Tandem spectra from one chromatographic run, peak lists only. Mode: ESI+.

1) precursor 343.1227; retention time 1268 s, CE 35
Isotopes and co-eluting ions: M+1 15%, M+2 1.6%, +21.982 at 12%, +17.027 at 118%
325.953=100, 309.152=3, 302.798=9, 298.971=9, 273.317=5

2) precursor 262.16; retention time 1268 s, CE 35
221.137=2, 204.107=8, 202.907=12, 184.925=19, 171.816=5, 144.967=100, 84.928=50

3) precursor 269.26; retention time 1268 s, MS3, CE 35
253.187=6, 225.396=2, 213.178=100, 212.068=64

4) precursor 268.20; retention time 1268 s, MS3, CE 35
252.017=2, 213.276=5, 212.123=100

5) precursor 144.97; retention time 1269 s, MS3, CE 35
84.904=100

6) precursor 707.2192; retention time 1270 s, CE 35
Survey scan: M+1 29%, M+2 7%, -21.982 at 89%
365.245=100

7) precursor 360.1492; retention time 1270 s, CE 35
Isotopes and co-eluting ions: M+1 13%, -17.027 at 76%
342.990=100, 342.357=14, 325.055=6, 262.103=3, 247.281=6, 208.186=2

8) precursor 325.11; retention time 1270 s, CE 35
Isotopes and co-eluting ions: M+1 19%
307.251=5, 288.830=7, 271.010=5, 269.253=100, 268.222=91, 212.238=4, 162.929=3

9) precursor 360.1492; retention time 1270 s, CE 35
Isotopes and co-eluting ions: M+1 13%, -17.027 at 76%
352.930=15, 352.218=10, 343.892=100, 314.747=3, 298.335=6, 262.974=9, 163.846=2

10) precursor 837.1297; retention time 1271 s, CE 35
739.278=88, 619.466=10, 495.070=100, 489.065=8

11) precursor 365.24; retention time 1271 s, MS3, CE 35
347.200=66, 305.108=100, 203.008=5

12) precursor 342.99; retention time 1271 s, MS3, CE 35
324.970=100

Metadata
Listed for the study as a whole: food metagenome, blank sample
MS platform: LTQ-FT (Thermo Fisher Scientific)
Sample: food: Liquid milk; organism: food metagenome
Study: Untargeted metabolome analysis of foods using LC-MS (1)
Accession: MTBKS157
